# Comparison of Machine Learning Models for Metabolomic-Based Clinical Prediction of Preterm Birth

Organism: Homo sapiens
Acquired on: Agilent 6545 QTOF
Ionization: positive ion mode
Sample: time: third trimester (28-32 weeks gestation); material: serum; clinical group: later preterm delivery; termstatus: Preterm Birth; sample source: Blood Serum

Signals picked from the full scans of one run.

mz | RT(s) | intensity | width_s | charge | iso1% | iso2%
368.208 | 365 | 7.9e2 | 8 | - | - | -
111.080 | 365 | 1.1e3 | 3 | - | - | -
291.117 | 365 | 1.9e3 | 4 | - | - | -
235.130 | 365 | 1.5e3 | 8 | - | - | -
247.153 | 365 | 1.3e3 | 5 | - | - | -
223.093 | 365 | 8.7e2 | 4 | - | - | -
387.198 | 365 | 8.2e2 | 5 | - | - | -
313.161 | 365 | 8.2e2 | 8 | - | - | -
167.106 | 365 | 6.0e2 | 6 | - | - | -
143.053 | 366 | 1.1e3 | 4 | - | - | -
208.102 | 366 | 6.7e2 | 5 | - | - | -
369.150 | 366 | 8.4e2 | 6 | - | - | -
163.567 | 366 | 1.4e3 | 4 | - | - | -
317.192 | 366 | 1.0e3 | 3 | - | - | -
257.135 | 366 | 6.2e2 | 10 | - | - | -
257.118 | 367 | 7.5e2 | 4 | - | - | -
502.356 | 367 | 6.3e2 | 10 | - | - | -
315.155 | 367 | 2.9e3 | 5 | 1 | 17 | -
172.133 | 367 | 9.3e2 | 4 | - | - | -
233.114 | 368 | 1.2e3 | 17 | - | - | -
390.220 | 368 | 8.3e2 | 7 | - | - | -
271.150 | 368 | 3.3e3 | 4 | 1 | 14 | -
255.120 | 368 | 1.2e3 | 4 | - | - | -
508.315 | 368 | 1.2e3 | 9 | 1 | 22 | -
141.554 | 369 | 1.1e3 | 3 | - | - | -
433.239 | 369 | 6.6e2 | 11 | - | - | -
287.181 | 369 | 1.2e3 | 6 | - | - | -
185.116 | 370 | 1.1e3 | 4 | - | - | -
339.176 | 370 | 8.7e2 | 5 | - | - | -
164.107 | 370 | 8.0e2 | 4 | - | - | -
285.094 | 371 | 3.1e3 | 4 | 1 | 15 | -
208.094 | 371 | 8.0e2 | 3 | - | - | -
412.235 | 371 | 6.4e2 | 7 | - | - | -
147.080 | 372 | 7.0e2 | 6 | - | - | -
303.119 | 372 | 4.7e3 | 4 | 1 | 16 | -
232.989 | 372 | 9.1e2 | 3 | - | - | -
233.075 | 372 | 7.9e2 | 4 | - | - | -
254.970 | 372 | 7.6e2 | 4 | - | - | -
234.986 | 372 | 6.0e2 | 3 | - | - | -
211.093 | 372 | 1.2e3 | 4 | - | - | -
318.130 | 373 | 9.6e2 | 3 | - | - | -
302.231 | 373 | 3.7e3 | 3 | 1 | 16 | -
312.178 | 374 | 7.3e2 | 4 | - | - | -
477.265 | 374 | 7.0e2 | 9 | - | - | -
361.218 | 374 | 6.7e2 | 3 | - | - | -
241.140 | 374 | 8.2e2 | 5 | - | - | -
249.109 | 375 | 1.1e3 | 7 | - | - | -
595.364 | 375 | 3.7e3 | 8 | 1 | 27 | -
221.114 | 376 | 4.4e3 | 5 | 1 | 12 | -
237.109 | 376 | 2.6e3 | 4 | 1 | 18 | -
305.134 | 376 | 7.9e2 | 7 | - | - | -
341.192 | 376 | 6.1e2 | 3 | - | - | -
521.291 | 377 | 7.7e2 | 8 | - | - | -
144.138 | 378 | 3.4e3 | 3 | 1 | 9 | -
205.083 | 378 | 2.3e3 | 4 | - | - | -
355.171 | 378 | 6.2e2 | 5 | - | - | -
264.156 | 378 | 8.8e2 | 4 | - | - | -
179.104 | 379 | 7.2e2 | 8 | - | - | -
303.119 | 379 | 3.3e3 | 4 | 1 | 15 | -
267.120 | 379 | 1.5e3 | 5 | - | - | -
291.119 | 379 | 7.8e2 | 4 | - | - | -
255.120 | 379 | 2.9e3 | 3 | 1 | 9 | -
105.033 | 379 | 1.1e3 | 4 | - | - | -
639.391 | 380 | 2.5e3 | 8 | 1 | 29 | -
242.175 | 380 | 1.7e3 | 4 | - | - | -
285.166 | 380 | 1.1e3 | 4 | - | - | -
223.093 | 380 | 1.6e3 | 4 | - | - | -
303.083 | 380 | 1.1e3 | 4 | - | - | -
302.031 | 380 | 6.6e2 | 3 | - | - | -
247.094 | 380 | 6.8e2 | 4 | - | - | -
261.109 | 381 | 2.2e3 | 4 | 1 | 16 | -
353.203 | 381 | 1.3e3 | 9 | - | - | -
341.155 | 381 | 1.0e3 | 5 | - | - | -
323.145 | 381 | 6.3e2 | 20 | - | - | -
499.249 | 381 | 8.1e2 | 5 | - | - | -
217.081 | 381 | 6.1e2 | 6 | - | - | -
363.215 | 381 | 1.8e3 | 3 | 1 | 31 | -
565.317 | 381 | 7.6e2 | 9 | - | - | -
279.156 | 382 | 8.5e2 | 27 | - | - | -
222.146 | 382 | 3.7e3 | 8 | - | - | -
209.114 | 383 | 4.5e3 | 6 | 1 | 13 | -
208.074 | 383 | 8.3e2 | 4 | - | - | -
683.416 | 383 | 1.4e3 | 8 | 1 | 35 | -
299.145 | 383 | 8.8e2 | 5 | - | - | -
230.174 | 383 | 6.7e2 | 4 | - | - | -
252.156 | 383 | 4.0e3 | 3 | 1 | 12 | -
235.093 | 384 | 1.2e3 | 4 | - | - | -
212.164 | 384 | 1.0e3 | 3 | - | - | -
130.065 | 384 | 9.0e2 | 3 | - | - | -
197.115 | 384 | 6.6e2 | 4 | - | - | -
190.086 | 385 | 1.0e3 | 3 | - | - | -
375.216 | 385 | 1.6e3 | 8 | 2 | 35 | -
609.343 | 385 | 6.9e2 | 10 | - | - | -
239.125 | 385 | 9.8e2 | 4 | - | - | -
727.442 | 386 | 6.5e2 | 8 | - | - | -
252.122 | 386 | 1.9e3 | 4 | - | - | -
293.135 | 387 | 1.2e3 | 5 | - | - | -
389.249 | 387 | 2.2e3 | 7 | 1 | 20 | -
134.097 | 387 | 1.5e3 | 4 | - | - | -
151.111 | 387 | 1.4e3 | 13 | - | - | -
369.150 | 387 | 9.6e2 | 5 | - | - | -
133.101 | 387 | 9.0e2 | 15 | - | - | -
397.730 | 387 | 6.8e2 | 6 | - | - | -
243.156 | 388 | 3.1e3 | 3 | 1 | 13 | -
104.038 | 388 | 1.1e3 | 12 | - | - | -
397.229 | 388 | 1.3e3 | 8 | - | - | -
268.223 | 388 | 6.3e2 | 3 | - | - | -
246.242 | 388 | 3.1e3 | 3 | 1 | 12 | -
105.033 | 388 | 6.6e2 | 4 | - | - | -
227.125 | 389 | 6.0e2 | 14 | - | - | -
192.107 | 389 | 2.7e3 | 14 | - | - | -
195.099 | 389 | 7.5e2 | 7 | - | - | -
341.192 | 389 | 7.3e2 | 4 | - | - | -
340.208 | 389 | 3.1e3 | 3 | 1 | 17 | -
433.275 | 389 | 1.9e3 | 8 | 1 | 22 | -
241.104 | 390 | 7.2e2 | 4 | - | - | -
367.135 | 390 | 2.2e3 | 4 | 1 | 19 | -
107.085 | 390 | 1.0e3 | 14 | - | - | -
124.551 | 390 | 8.8e2 | 15 | - | - | -
169.122 | 390 | 7.4e2 | 15 | - | - | -
419.242 | 391 | 1.1e3 | 8 | 2 | 44 | -
216.195 | 391 | 6.9e2 | 4 | - | - | -
214.143 | 391 | 2.3e3 | 3 | - | - | -
339.176 | 391 | 1.6e3 | 5 | 1 | 26 | -
314.231 | 392 | 8.6e2 | 5 | - | - | -
477.301 | 392 | 3.3e3 | 9 | 1 | 24 | -
441.255 | 392 | 1.1e3 | 6 | - | - | -
219.174 | 392 | 9.4e2 | 5 | - | - | -
302.031 | 392 | 8.6e2 | 4 | - | - | -
291.119 | 394 | 9.1e2 | 5 | - | - | -
219.097 | 394 | 6.3e2 | 7 | - | - | -
237.145 | 395 | 2.0e3 | 10 | - | - | -
178.099 | 395 | 1.5e3 | 3 | - | - | -
521.328 | 395 | 3.5e3 | 9 | - | - | -
205.122 | 395 | 1.5e3 | 4 | - | - | -
122.096 | 395 | 1.1e3 | 9 | - | - | -
121.089 | 396 | 1.7e3 | 4 | - | - | -
263.124 | 396 | 1.2e3 | 8 | - | - | -
236.161 | 396 | 6.3e2 | 3 | - | - | -
295.150 | 397 | 2.5e3 | 4 | 1 | 15 | -
267.119 | 397 | 1.2e3 | 4 | - | - | -
566.357 | 397 | 1.1e3 | 9 | - | - | -
522.331 | 397 | 9.7e2 | 10 | - | - | -
233.114 | 397 | 3.5e3 | 4 | 1 | 16 | -
243.158 | 397 | 1.4e3 | 3 | - | - | -
565.354 | 398 | 3.8e3 | 8 | - | - | -
261.169 | 398 | 1.3e3 | 4 | - | - | -
150.062 | 398 | 6.7e2 | 3 | - | - | -
305.133 | 398 | 1.2e3 | 5 | - | - | -
287.182 | 398 | 1.1e3 | 4 | - | - | -
171.138 | 398 | 1.0e3 | 4 | - | - | -
170.575 | 398 | 9.6e2 | 3 | - | - | -
214.143 | 398 | 3.4e3 | 3 | - | - | -
352.171 | 399 | 1.1e3 | 3 | - | - | -
331.208 | 399 | 1.9e3 | 7 | 1 | 18 | -
609.380 | 399 | 3.5e3 | 9 | 1 | 30 | -
269.113 | 400 | 1.2e3 | 3 | - | - | -
281.135 | 400 | 7.9e2 | 6 | - | - | -
241.177 | 401 | 8.0e2 | 3 | - | - | -
331.150 | 401 | 1.2e3 | 5 | - | - | -
366.223 | 401 | 7.2e2 | 4 | - | - | -
327.176 | 402 | 3.5e3 | 11 | - | - | -
311.145 | 402 | 7.2e2 | 11 | - | - | -
247.130 | 402 | 6.9e2 | 12 | - | - | -
653.406 | 402 | 3.0e3 | 9 | 1 | 28 | -
313.161 | 402 | 1.6e3 | 6 | - | - | -
328.180 | 403 | 6.4e2 | 11 | - | - | -
223.130 | 403 | 6.4e2 | 7 | - | - | -
375.233 | 403 | 1.8e3 | 6 | 1 | 22 | -
271.114 | 403 | 1.6e3 | 6 | - | - | -
248.128 | 403 | 1.3e3 | 3 | - | - | -
183.101 | 403 | 7.6e2 | 13 | - | - | -
285.165 | 404 | 6.3e2 | 18 | - | - | -
360.210 | 405 | 1.7e3 | 9 | 2 | 32 | -
207.098 | 405 | 1.1e3 | 4 | - | - | -
697.432 | 406 | 1.7e3 | 9 | - | - | -
208.133 | 406 | 1.1e3 | 6 | - | - | -
741.458 | 406 | 8.8e2 | 9 | 1 | 38 | -
301.161 | 406 | 7.8e2 | 7 | - | - | -
382.725 | 406 | 7.7e2 | 9 | - | - | -
406.218 | 406 | 1.7e3 | 9 | - | - | -
237.109 | 406 | 1.2e3 | 9 | - | - | -
269.171 | 406 | 7.6e2 | 4 | - | - | -
274.182 | 406 | 6.3e2 | 3 | - | - | -
237.145 | 407 | 2.1e3 | 4 | - | - | -
382.223 | 407 | 2.1e3 | 9 | - | - | -
297.130 | 407 | 4.4e3 | 4 | 1 | 15 | -
261.108 | 407 | 9.8e2 | 4 | - | - | -
227.125 | 407 | 7.4e2 | 4 | - | - | -
404.237 | 407 | 2.0e3 | 9 | 2 | 39 | -
334.236 | 407 | 8.8e2 | 3 | - | - | -
158.153 | 408 | 9.8e2 | 4 | - | - | -
419.259 | 408 | 9.8e2 | 7 | - | - | -
112.059 | 408 | 7.4e2 | 3 | - | - | -
426.250 | 408 | 1.8e3 | 9 | 2 | 44 | -
178.122 | 408 | 7.0e2 | 4 | - | - | -
142.122 | 408 | 6.1e2 | 4 | - | - | -
267.119 | 409 | 1.0e3 | 10 | - | - | -
210.146 | 409 | 8.9e2 | 4 | - | - | -
249.145 | 409 | 1.8e3 | 5 | - | - | -
